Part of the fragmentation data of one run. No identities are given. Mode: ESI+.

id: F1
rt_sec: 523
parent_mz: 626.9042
m_z: [254.2145,298.2436,524.8281,525.3322,525.8351,623.0412,623.3931,623.9026,624.0378,624.3926,624.8910,625.0486,625.3971,626.9015]
intensity: [0.039,0.033,0.048,0.059,0.020,0.046,0.030,0.051,0.260,0.149,0.078,0.024,0.857,1.000]

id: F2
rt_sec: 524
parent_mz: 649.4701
m_z: [89.0624,226.2627,254.2134,264.2714,265.2762,268.2827,277.2174,546.8393,547.3448,645.9043,646.4059,646.9019,647.4068,649.4703]
intensity: [0.022,0.043,0.025,0.031,0.034,0.039,0.040,0.042,0.028,0.040,0.152,0.136,0.076,1.000]

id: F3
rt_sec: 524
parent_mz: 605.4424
m_z: [128.9569,233.1882,254.2120,298.2401,299.2433,602.3751,602.8820,603.3796,605.4428]
intensity: [0.018,0.022,0.028,0.056,0.014,0.062,0.047,0.037,1.000]

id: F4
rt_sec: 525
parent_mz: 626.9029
m_z: [254.2147,524.8301,525.3260,541.0152,542.0100,623.0351,623.4077,623.9066,624.0416,624.3942,624.8953,625.0468,625.3975,626.9048]
intensity: [0.056,0.071,0.051,0.040,0.028,0.056,0.044,0.042,0.379,0.141,0.123,0.048,1.000,0.745]

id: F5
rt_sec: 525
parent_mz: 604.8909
m_z: [233.1903,254.2138,255.2204,277.2204,298.2403,502.8145,503.3109,503.8218,601.3851,601.8906,602.3754,602.8801,603.3804,604.8911]
intensity: [0.015,0.047,0.014,0.022,0.054,0.114,0.049,0.025,0.017,0.048,0.099,0.073,0.033,1.000]

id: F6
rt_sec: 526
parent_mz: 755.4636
m_z: [89.0614,121.0672,133.0899,177.1123,209.1202,233.1873,277.2165,495.2624,502.2619,725.9534,752.5221,755.4640]
intensity: [0.087,0.061,0.091,0.100,0.060,0.096,0.077,0.059,0.125,0.097,0.078,1.000]

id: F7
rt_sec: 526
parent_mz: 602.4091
m_z: [121.0661,128.9551,165.0921,233.1908,254.2130,255.2164,277.2149,502.8137,503.3153,503.8163,600.4736]
intensity: [0.173,0.102,0.171,0.160,0.556,0.109,0.194,1.000,0.471,0.196,0.118]

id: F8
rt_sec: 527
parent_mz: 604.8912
m_z: [80.9504,121.0650,147.0845,233.1933,254.2142,299.2436,502.8097,503.3178,503.8192,601.3871,602.3793,602.8771,603.3832,604.8919]
intensity: [0.011,0.019,0.019,0.018,0.037,0.014,0.082,0.055,0.058,0.024,0.074,0.063,0.024,1.000]

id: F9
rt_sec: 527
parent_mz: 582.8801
m_z: [233.1906,234.2002,254.2120,298.2414,407.2056,480.8010,481.3040,558.0245,579.3655,579.8849,580.3649,580.8681,581.3720,582.8785]
intensity: [0.010,0.009,0.042,0.025,0.011,0.072,0.042,0.015,0.009,0.010,0.092,0.068,0.487,1.000]

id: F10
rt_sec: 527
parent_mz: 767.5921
m_z: [195.1399,215.1811,243.2141,247.1714,275.2037,321.2595,339.2717,340.2740,357.2831,358.2861,359.2899,488.2845,713.5583,714.5629]
intensity: [0.032,0.021,0.024,0.023,0.027,0.024,0.079,0.023,1.000,0.303,0.032,0.018,0.025,0.018]

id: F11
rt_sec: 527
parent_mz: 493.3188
m_z: [184.8938,208.0452,381.1958,472.3291,473.3336,474.3322,475.3353,493.3202]
intensity: [0.034,0.159,0.031,0.725,0.508,0.140,0.028,1.000]

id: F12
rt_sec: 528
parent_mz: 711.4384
m_z: [121.0676,133.0871,147.0849,233.1921,277.2193,311.1905,333.2003,355.2137,363.1794,681.4149,694.6075,708.4794,708.9799,711.4374]
intensity: [0.032,0.069,0.020,0.042,0.021,0.021,0.035,0.025,0.020,0.028,0.023,0.028,0.032,1.000]

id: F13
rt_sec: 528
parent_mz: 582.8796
m_z: [254.2161,298.2452,480.8040,481.3061,481.8040,482.3198,495.2598,558.0168,579.3657,579.8759,580.3611,580.8647,581.3726,582.8793]
intensity: [0.030,0.018,0.081,0.068,0.012,0.009,0.010,0.010,0.008,0.014,0.043,0.038,0.454,1.000]

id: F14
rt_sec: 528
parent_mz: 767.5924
m_z: [195.1398,215.1825,221.1571,243.2146,247.1718,275.2040,321.2616,339.2715,340.2785,357.2832,358.2869,359.2902,713.5596,731.5657]
intensity: [0.018,0.023,0.027,0.020,0.023,0.025,0.027,0.078,0.025,1.000,0.254,0.036,0.036,0.017]

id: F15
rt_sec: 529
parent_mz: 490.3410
m_z: [208.0455,209.0521,264.1085,294.2120,402.2554,472.3311,473.3327,474.3314,475.3318]
intensity: [0.118,0.016,0.015,0.020,0.011,1.000,0.391,0.108,0.019]

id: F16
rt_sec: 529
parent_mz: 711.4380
m_z: [121.0623,133.0888,233.1975,234.1952,277.2180,560.8703,667.4083,681.4241,681.9291,694.5864,708.4945,709.4338,709.4714,711.4366]
intensity: [0.037,0.076,0.053,0.044,0.138,0.059,0.034,0.041,0.036,0.032,0.038,0.032,0.055,1.000]

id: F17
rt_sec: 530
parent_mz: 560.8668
m_z: [133.0893,147.0822,233.1889,254.2153,298.2391,402.7257,434.2567,458.7903,459.2906,459.7884,557.3194,558.3516,558.8569,560.8653]
intensity: [0.011,0.010,0.012,0.038,0.020,0.010,0.010,0.063,0.031,0.010,0.010,0.021,0.011,1.000]

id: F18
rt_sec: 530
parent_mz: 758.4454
m_z: [121.0671,133.0886,233.1930,277.2189,278.2209,407.2066,713.4556,714.4592,726.4519,726.9492,727.4485,755.9583,756.4485,758.4440]
intensity: [0.021,0.027,0.048,0.049,0.019,0.019,0.042,0.023,0.046,0.022,0.020,0.041,0.034,1.000]

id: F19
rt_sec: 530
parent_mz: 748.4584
m_z: [121.0667,133.0887,147.0838,233.1930,234.1969,277.2177,357.2817,358.2866,407.2068,451.2380,466.3153,495.2626,745.9880,748.4581]
intensity: [0.040,0.062,0.033,0.060,0.024,0.036,0.085,0.025,0.029,0.028,0.026,0.023,0.026,1.000]

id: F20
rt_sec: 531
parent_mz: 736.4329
m_z: [121.0675,233.1945,268.2807,277.2211,306.2828,625.4009,669.4299,704.4299,704.9372,713.4563,714.4575,733.9467,734.4409,736.4321]
intensity: [0.020,0.066,0.030,0.047,0.029,0.026,0.035,0.032,0.035,0.043,0.027,0.026,0.034,1.000]

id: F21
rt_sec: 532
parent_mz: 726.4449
m_z: [121.0667,147.0817,233.1938,234.1956,277.2164,278.2248,357.2936,363.1856,407.2096,451.2390,495.2643,645.9020,724.4738,726.4444]
intensity: [0.022,0.025,0.064,0.016,0.042,0.018,0.018,0.015,0.021,0.019,0.025,0.016,0.017,1.000]

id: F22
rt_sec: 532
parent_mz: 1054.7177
m_z: [254.2164,255.2194,298.2419,1033.7399,1034.7401,1054.7188]
intensity: [0.041,0.018,0.014,0.018,0.016,1.000]

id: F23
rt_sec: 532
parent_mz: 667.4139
m_z: [121.0667,133.0867,147.0811,233.1956,265.1622,277.2173,294.2152,333.2064,516.8209,524.5117,525.4988,637.4014,665.4681,667.4120]
intensity: [0.025,0.050,0.030,0.111,0.020,0.060,0.027,0.039,0.022,0.089,0.028,0.051,0.055,1.000]

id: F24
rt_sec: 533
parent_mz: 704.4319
m_z: [89.0620,121.0666,147.0830,165.0935,184.0750,233.1959,277.2200,363.1858,407.2105,451.2408,495.2632,701.9648,702.4514,704.4318]
intensity: [0.012,0.022,0.011,0.011,0.022,0.036,0.065,0.020,0.040,0.016,0.014,0.012,0.017,1.000]

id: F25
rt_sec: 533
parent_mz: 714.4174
m_z: [121.0663,147.0826,233.1936,277.2202,407.2104,414.3038,581.3790,625.4039,669.4271,670.4261,682.4258,682.9266,712.4176,714.4199]
intensity: [0.018,0.019,0.049,0.036,0.017,0.032,0.025,0.030,0.051,0.028,0.037,0.040,0.024,1.000]

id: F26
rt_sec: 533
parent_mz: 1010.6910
m_z: [254.2149,255.2211,298.2432,299.2455,989.7112,990.7119,991.7162,1010.6928]
intensity: [0.043,0.019,0.009,0.008,0.021,0.019,0.006,1.000]

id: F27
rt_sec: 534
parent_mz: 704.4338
m_z: [89.0622,133.0890,165.0921,184.0782,233.1941,234.1969,277.2222,278.2232,363.1844,407.2081,451.2418,669.4318,702.4475,704.4337]
intensity: [0.022,0.027,0.025,0.040,0.069,0.019,0.036,0.017,0.018,0.037,0.028,0.023,0.023,1.000]

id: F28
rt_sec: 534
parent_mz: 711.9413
m_z: [121.0668,133.0876,147.0815,233.1943,234.1959,277.2216,414.3063,625.4011,626.4101,669.4309,670.4289,682.4214,682.9313,683.4225]
intensity: [0.298,0.231,0.289,1.000,0.317,0.810,0.391,0.777,0.300,0.568,0.324,0.840,0.545,0.400]

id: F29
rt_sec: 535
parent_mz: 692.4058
m_z: [121.0663,147.0831,233.1948,277.2224,537.3546,581.3785,625.4049,660.4111,660.9117,669.4289,670.4340,689.9057,690.4039,692.4056]
intensity: [0.030,0.021,0.058,0.032,0.018,0.017,0.041,0.043,0.022,0.052,0.021,0.018,0.021,1.000]

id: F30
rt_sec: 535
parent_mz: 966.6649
m_z: [254.2173,255.2186,298.2437,299.2474,945.6846,946.6887,966.6657]
intensity: [0.031,0.015,0.011,0.006,0.015,0.012,1.000]

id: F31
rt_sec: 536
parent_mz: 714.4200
m_z: [233.1936,277.2230,306.2825,414.3058,607.3983,625.4031,669.4152,670.3809,670.8917,682.4165,682.9231,683.4196,712.4200,714.4187]
intensity: [0.040,0.029,0.049,0.046,0.028,0.042,0.034,0.039,0.033,0.039,0.063,0.067,0.042,1.000]

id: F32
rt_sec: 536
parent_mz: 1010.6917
m_z: [254.2165,255.2145,277.2180,298.2451,684.6483,989.7194,990.7124,1006.6680,1007.6796,1008.6798,1010.6927]
intensity: [0.039,0.015,0.012,0.012,0.010,0.022,0.018,0.023,0.025,0.008,1.000]

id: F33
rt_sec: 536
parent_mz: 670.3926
m_z: [121.0664,233.1948,277.2200,407.2077,451.2401,581.3776,625.4048,626.4042,638.3953,638.8981,651.4102,667.8898,668.3823,670.3922]
intensity: [0.014,0.056,0.035,0.013,0.014,0.029,0.056,0.015,0.017,0.017,0.014,0.017,0.018,1.000]

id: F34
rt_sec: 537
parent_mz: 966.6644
m_z: [254.2151,255.2200,298.2426,299.2475,763.5105,945.6830,946.6832,966.6658]
intensity: [0.034,0.017,0.009,0.009,0.005,0.014,0.013,1.000]

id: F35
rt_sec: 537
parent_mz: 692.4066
m_z: [89.0616,233.1945,234.2021,277.2238,355.2697,356.2769,581.3834,660.4106,660.9068,669.4306,689.4951,689.9143,690.4302,692.4042]
intensity: [0.035,0.057,0.021,0.050,0.079,0.029,0.028,0.077,0.048,0.070,0.030,0.028,0.022,1.000]

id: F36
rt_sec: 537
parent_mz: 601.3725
m_z: [121.0652,147.0822,149.0994,233.1930,277.2197,451.2315,598.4596,599.4668,601.3735]
intensity: [0.025,0.024,0.017,0.043,0.049,0.020,0.042,0.020,1.000]

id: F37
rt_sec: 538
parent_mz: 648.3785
m_z: [147.0815,233.1942,277.2187,493.3258,537.3505,581.3708,582.3806,616.3860,616.8883,625.4042,626.4093,645.8786,646.3824,648.3776]
intensity: [0.022,0.059,0.027,0.022,0.021,0.030,0.013,0.027,0.021,0.066,0.023,0.016,0.018,1.000]

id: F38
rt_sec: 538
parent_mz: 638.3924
m_z: [121.0677,133.0859,165.0934,233.1942,277.2212,282.6877,363.1813,407.2104,451.2370,581.3751,625.4117,626.4070,635.1686,638.3918]
intensity: [0.020,0.011,0.011,0.031,0.027,0.011,0.010,0.025,0.017,0.012,0.015,0.015,0.013,1.000]

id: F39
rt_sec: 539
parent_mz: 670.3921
m_z: [121.0677,147.0841,233.1947,277.2237,493.3365,537.3448,581.3695,625.4087,626.4106,638.3870,638.9009,639.4006,668.4029,670.3945]
intensity: [0.023,0.025,0.080,0.018,0.020,0.019,0.019,0.060,0.026,0.067,0.024,0.025,0.030,1.000]

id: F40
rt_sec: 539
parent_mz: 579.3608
m_z: [121.1040,131.0728,147.0855,184.8918,199.0970,233.1957,277.2219,317.2533,541.4739,558.4591,560.4836,579.3577]
intensity: [0.023,0.024,0.022,0.023,0.023,0.072,0.029,0.030,0.023,0.029,0.035,1.000]

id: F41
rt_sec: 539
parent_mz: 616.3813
m_z: [121.0670,165.0946,233.1950,277.2243,331.9581,337.2429,407.2150,413.9843,451.2391,455.9941,477.9999,540.0146,558.0227,616.3787]
intensity: [0.016,0.018,0.028,0.015,0.013,0.016,0.021,0.014,0.022,0.015,0.014,0.057,0.021,1.000]

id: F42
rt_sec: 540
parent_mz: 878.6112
m_z: [254.2151,255.2183,298.2438,675.4543,857.6334,858.6333,878.6113]
intensity: [0.019,0.015,0.006,0.005,0.006,0.008,1.000]

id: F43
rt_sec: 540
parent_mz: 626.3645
m_z: [147.0814,233.1923,277.2201,449.2963,537.3530,541.0186,559.0287,563.3663,581.3741,594.3805,623.0413,623.3895,624.0451,626.3651]
intensity: [0.015,0.053,0.027,0.017,0.022,0.034,0.018,0.015,0.045,0.015,0.311,0.015,0.087,1.000]

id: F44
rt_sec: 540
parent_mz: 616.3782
m_z: [233.1964,269.9407,277.2218,339.2574,393.9733,407.2125,413.9800,415.9776,455.9922,476.0028,478.0010,540.0156,558.0292,616.3776]
intensity: [0.034,0.025,0.035,0.021,0.019,0.033,0.023,0.027,0.021,0.026,0.057,0.118,0.047,1.000]

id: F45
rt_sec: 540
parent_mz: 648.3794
m_z: [184.8932,233.1946,264.2737,277.2179,303.2336,407.2149,537.3554,581.3785,616.3849,616.8817,617.3996,625.4078,646.8789,648.3794]
intensity: [0.033,0.078,0.027,0.051,0.021,0.023,0.026,0.049,0.040,0.029,0.023,0.086,0.021,1.000]

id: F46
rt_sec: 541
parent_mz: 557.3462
m_z: [145.1019,147.0820,147.1216,233.1955,279.2343,355.0697,557.3475]
intensity: [0.037,0.041,0.046,0.080,0.058,0.046,1.000]

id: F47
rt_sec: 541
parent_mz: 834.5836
m_z: [254.2164,255.2186,814.6113,834.5841]
intensity: [0.013,0.009,0.006,1.000]

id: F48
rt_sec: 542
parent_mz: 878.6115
m_z: [254.2150,255.2181,298.2434,299.2442,675.4585,858.6395,878.6100]
intensity: [0.022,0.015,0.006,0.008,0.006,0.011,1.000]

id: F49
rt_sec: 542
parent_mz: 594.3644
m_z: [109.1028,121.0663,121.1040,125.0986,162.1380,165.0909,233.1948,277.2177,279.2355,318.2192,451.2398,537.3424,581.3821,594.3650]
intensity: [0.021,0.023,0.017,0.019,0.017,0.020,0.042,0.019,0.017,0.026,0.018,0.016,0.022,1.000]

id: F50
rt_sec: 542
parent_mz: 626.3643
m_z: [233.1947,277.2254,355.0790,477.0023,477.9999,478.9951,537.3474,540.0153,541.0186,559.0273,622.0363,623.0417,624.0421,626.3656]
intensity: [0.032,0.025,0.029,0.025,0.047,0.027,0.041,0.021,0.108,0.037,0.048,1.000,0.298,0.647]

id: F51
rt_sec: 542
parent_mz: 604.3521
m_z: [121.0670,147.0819,149.0979,233.1932,234.1958,277.2194,449.2950,493.3206,537.3556,563.3600,572.8676,581.3744,582.3694,604.3517]
intensity: [0.016,0.012,0.014,0.043,0.011,0.028,0.027,0.028,0.038,0.013,0.014,0.048,0.021,1.000]

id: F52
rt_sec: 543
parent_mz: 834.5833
m_z: [254.2144,255.2177,299.2468,834.5836]
intensity: [0.014,0.010,0.006,1.000]

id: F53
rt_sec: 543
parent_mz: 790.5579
m_z: [254.2151,255.2187,790.5563]
intensity: [0.010,0.006,1.000]

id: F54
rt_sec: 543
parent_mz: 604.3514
m_z: [133.0865,147.0832,233.1937,234.1983,277.2222,449.2991,480.2534,493.3287,494.3375,519.3413,537.3505,581.3704,582.3802,604.3492]
intensity: [0.024,0.017,0.035,0.036,0.017,0.030,0.016,0.016,0.017,0.019,0.017,0.057,0.019,1.000]

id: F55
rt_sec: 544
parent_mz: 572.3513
m_z: [95.0882,107.0879,121.0670,159.1212,234.2009,277.2188,284.8200,339.1979,459.3890,469.2466,538.3560,557.4670,558.4729,572.3507]
intensity: [0.026,0.028,0.029,0.026,0.024,0.044,0.023,0.024,0.025,0.024,0.034,0.063,0.025,1.000]

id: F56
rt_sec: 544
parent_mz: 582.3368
m_z: [93.0718,155.0691,161.0980,179.1866,233.1912,277.2204,447.2881,449.2938,450.2955,475.3161,493.3198,537.3472,550.3447,582.3380]
intensity: [0.012,0.012,0.012,0.011,0.016,0.026,0.013,0.025,0.010,0.012,0.036,0.056,0.012,1.000]

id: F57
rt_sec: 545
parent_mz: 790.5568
m_z: [254.2169,255.2185,790.5569]
intensity: [0.010,0.008,1.000]

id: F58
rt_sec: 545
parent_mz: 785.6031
m_z: [233.1945,254.2159,255.2193,277.2211,298.2419,299.2473,342.2718,586.4052,587.4075,656.4468,768.5746,769.5793,770.5813,783.5203]
intensity: [0.026,1.000,0.179,0.055,0.256,0.040,0.031,0.233,0.090,0.051,0.284,0.152,0.039,0.028]

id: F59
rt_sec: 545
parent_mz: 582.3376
m_z: [233.2010,449.2874,454.3510,493.3182,537.3484,558.0306,579.2106,582.3397]
intensity: [0.055,0.043,0.032,0.051,0.079,0.042,0.034,1.000]

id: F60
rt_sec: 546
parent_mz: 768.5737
m_z: [165.0922,233.1899,254.2154,255.2183,298.2434,299.2438,342.2690,474.2798,488.2982,489.2869,586.4049,587.4123,588.4049,768.5750]
intensity: [0.028,0.036,1.000,0.126,0.255,0.059,0.055,0.036,0.068,0.030,0.231,0.080,0.027,0.111]

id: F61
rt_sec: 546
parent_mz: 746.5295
m_z: [746.5300]
intensity: [1.000]

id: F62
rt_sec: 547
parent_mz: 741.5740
m_z: [233.1945,254.2154,255.2193,277.2208,298.2432,299.2470,342.2696,542.3785,543.3803,612.4207,613.4265,724.5470,725.5494,726.5540]
intensity: [0.031,1.000,0.176,0.039,0.210,0.038,0.032,0.243,0.077,0.047,0.026,0.284,0.141,0.036]

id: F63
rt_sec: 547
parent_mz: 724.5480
m_z: [204.1253,226.2158,233.1934,254.2158,255.2188,277.2218,298.2418,299.2477,342.2677,430.2506,542.3783,543.3796,612.4193,724.5481]
intensity: [0.033,0.026,0.049,1.000,0.223,0.042,0.259,0.033,0.041,0.057,0.411,0.087,0.043,0.083]

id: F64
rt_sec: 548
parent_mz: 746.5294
m_z: [746.5294]
intensity: [1.000]

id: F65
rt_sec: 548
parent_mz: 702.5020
m_z: [702.5022]
intensity: [1.000]

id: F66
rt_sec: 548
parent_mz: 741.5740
m_z: [233.1946,254.2159,255.2190,277.2220,298.2436,299.2480,306.2845,430.2505,542.3784,543.3815,612.4263,724.5438,725.5513,739.4866]
intensity: [0.039,1.000,0.240,0.063,0.220,0.038,0.101,0.058,0.276,0.065,0.035,0.228,0.121,0.505]

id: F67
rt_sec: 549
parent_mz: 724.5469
m_z: [142.9390,233.1933,254.2160,255.2173,277.2211,298.2427,386.2950,542.3751,543.3754,544.3813,612.4219,721.4794,721.5392,724.5361]
intensity: [0.060,0.048,1.000,0.157,0.049,0.137,0.055,0.307,0.081,0.048,0.053,0.070,0.055,0.176]

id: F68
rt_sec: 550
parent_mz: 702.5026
m_z: [449.2945,702.5022]
intensity: [0.007,1.000]

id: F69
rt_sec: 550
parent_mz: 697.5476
m_z: [233.1944,254.2160,255.2195,277.2206,298.2430,386.2285,431.2841,449.2964,498.3507,499.3545,500.3483,568.3910,680.5214,681.5201]
intensity: [0.038,1.000,0.122,0.031,0.144,0.051,0.024,0.040,0.261,0.063,0.024,0.066,0.153,0.082]

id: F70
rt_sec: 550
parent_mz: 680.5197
m_z: [233.1939,254.2153,255.2187,277.2233,298.2436,386.2246,498.3530,499.3547,538.5278,539.5330,568.3933,641.4259,641.4851,680.5179]
intensity: [0.084,1.000,0.107,0.052,0.256,0.076,0.358,0.121,0.086,0.052,0.048,0.038,0.054,0.073]

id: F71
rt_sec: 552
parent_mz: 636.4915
m_z: [121.0677,254.2146,255.2177,277.2215,298.2427,299.2464,342.1966,454.3221,455.3245,494.4960,524.3698,525.3745,634.1583,636.4951]
intensity: [0.024,1.000,0.122,0.033,0.151,0.024,0.117,0.407,0.124,0.044,0.097,0.032,0.034,0.069]

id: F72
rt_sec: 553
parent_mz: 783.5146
m_z: [164.9230,266.2940,267.2892,279.2298,464.2874,502.2607,524.5125,697.4338,698.4588,780.4866,780.5364,781.5930,783.5125]
intensity: [0.011,0.014,0.012,0.011,0.040,0.009,0.024,0.026,0.013,0.011,0.015,0.018,1.000]

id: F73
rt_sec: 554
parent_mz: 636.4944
m_z: [254.2153,255.2200,256.2216,298.2458,342.1961,454.3235,455.3272,494.4968,495.5090,601.4316,633.1534,633.4665,634.1598,636.4958]
intensity: [1.000,0.152,0.068,0.235,0.079,0.330,0.160,0.152,0.130,0.091,0.141,0.100,0.103,0.104]

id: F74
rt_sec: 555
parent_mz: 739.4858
m_z: [164.9234,277.2162,306.2840,307.2829,450.3792,619.4380,621.4326,669.4171,736.5518,737.5557,739.4869]
intensity: [0.015,0.014,0.028,0.011,0.008,0.012,0.011,0.011,0.019,0.013,1.000]

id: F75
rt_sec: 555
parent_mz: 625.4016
m_z: [289.9467,331.9569,393.9756,413.9846,415.9785,455.9919,476.0013,477.9982,540.0131,541.0172,558.0245,622.0375,623.0414,625.4016]
intensity: [0.012,0.013,0.029,0.014,0.019,0.020,0.030,0.041,0.115,0.024,0.037,1.000,0.249,0.118]

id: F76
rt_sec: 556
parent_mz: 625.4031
m_z: [331.9577,351.9657,393.9756,413.9842,415.9778,455.9947,476.0009,477.9947,540.0140,541.0160,558.0259,622.0383,623.0399,625.4007]
intensity: [0.019,0.013,0.028,0.017,0.019,0.019,0.028,0.056,0.120,0.026,0.040,1.000,0.263,0.123]

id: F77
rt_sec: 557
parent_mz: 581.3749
m_z: [123.1207,151.1511,165.1678,184.8896,581.3760]
intensity: [0.013,0.012,0.015,0.019,1.000]

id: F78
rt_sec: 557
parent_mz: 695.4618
m_z: [119.0872,158.0847,201.1621,318.2067,321.2470,339.2743,395.2563,414.3068,415.3040,625.4062,656.4584,678.5956,693.5271,695.4595]
intensity: [0.025,0.025,0.021,0.028,0.030,0.044,0.022,0.157,0.041,0.023,0.023,0.021,0.048,1.000]

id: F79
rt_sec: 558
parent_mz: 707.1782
m_z: [73.0483,223.0674,224.0672,225.0638,299.0637,301.0646,355.0745,355.2635,356.0757,357.0730,358.0783,359.0323,361.0359,707.1782]
intensity: [0.047,0.051,0.037,0.034,0.042,0.069,0.124,0.038,0.102,0.151,0.036,0.064,0.051,1.000]

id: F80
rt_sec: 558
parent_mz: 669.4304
m_z: [225.0382,285.0143,299.0658,323.1989,341.0248,342.0221,355.0767,355.2656,357.2903,359.0334,361.0325,429.0970,667.4563,669.4286]
intensity: [0.020,0.040,0.047,0.028,0.126,0.051,0.053,0.025,0.028,0.136,0.030,0.052,0.022,1.000]

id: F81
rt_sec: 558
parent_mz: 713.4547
m_z: [306.2900,414.3091,427.3264,710.1787,711.1755,713.4571]
intensity: [0.027,0.039,0.046,0.225,0.193,1.000]

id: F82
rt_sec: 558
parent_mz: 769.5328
m_z: [427.3210,488.2851,490.2881,599.4840,709.1747,766.5883,767.4996,769.5314]
intensity: [0.018,0.035,0.019,0.019,0.034,0.021,0.028,1.000]

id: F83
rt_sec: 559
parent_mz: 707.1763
m_z: [184.0715,184.8894,223.0700,225.0616,267.0072,285.0137,299.0686,341.0276,355.0720,356.0721,357.0738,361.0372,705.4999,707.1812]
intensity: [0.043,0.046,0.070,0.051,0.035,0.041,0.035,0.044,0.057,0.057,0.088,0.046,0.086,1.000]

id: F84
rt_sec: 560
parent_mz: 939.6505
m_z: [227.2059,228.2081,935.6809,936.6934,939.6518]
intensity: [0.055,0.031,0.016,0.016,1.000]

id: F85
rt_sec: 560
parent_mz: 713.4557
m_z: [135.1182,189.1691,206.8976,321.2606,337.2538,339.2755,340.2693,414.3052,415.3057,521.2800,536.5169,710.1703,711.1786,713.4532]
intensity: [0.026,0.026,0.026,0.027,0.023,0.055,0.027,0.148,0.045,0.035,0.036,0.055,0.060,1.000]

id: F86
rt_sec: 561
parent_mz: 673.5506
m_z: [145.1043,227.1471,245.1566,309.2625,310.2647,337.2582,338.2613,355.2685,356.2713,357.2805,373.2812,536.5167,670.4310,671.4346]
intensity: [0.089,0.080,0.161,0.395,0.115,0.219,0.060,1.000,0.216,0.125,0.082,0.058,0.391,0.114]

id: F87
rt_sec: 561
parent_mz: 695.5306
m_z: [226.9561,321.2563,323.2644,395.2631,412.2898,624.4148,693.5369,695.5315]
intensity: [0.023,0.021,0.019,0.024,0.031,0.018,0.029,1.000]

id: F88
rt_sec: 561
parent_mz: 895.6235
m_z: [227.2036,228.2092,717.5108,891.6745,892.6795,893.6816,895.6235]
intensity: [0.031,0.016,0.008,0.013,0.013,0.009,1.000]

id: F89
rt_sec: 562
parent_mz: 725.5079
m_z: [142.9406,669.4263,722.5259,723.5147,725.5070]
intensity: [0.032,0.048,0.037,0.064,1.000]

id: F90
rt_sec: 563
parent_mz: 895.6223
m_z: [227.2056,228.2027,817.6270,892.6867,893.6526,893.6931,895.6248]
intensity: [0.034,0.016,0.012,0.014,0.011,0.011,1.000]

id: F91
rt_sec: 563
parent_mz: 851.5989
m_z: [227.2041,228.2063,229.2100,848.6381,849.5599,851.5988]
intensity: [0.026,0.007,0.006,0.009,0.005,1.000]

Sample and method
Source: Homo sapiens
MS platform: maXis
Preparation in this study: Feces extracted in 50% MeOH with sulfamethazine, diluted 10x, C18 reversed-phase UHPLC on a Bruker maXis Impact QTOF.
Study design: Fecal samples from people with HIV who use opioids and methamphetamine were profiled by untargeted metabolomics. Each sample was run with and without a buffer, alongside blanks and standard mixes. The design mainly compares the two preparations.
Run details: clinical group: HIV infection with opioid and methamphetamine addiction; material: feces; method: C18 RP-UHPLC, Bruker maXis Impact; extract: 50% methanol; treatment: with buffer
Data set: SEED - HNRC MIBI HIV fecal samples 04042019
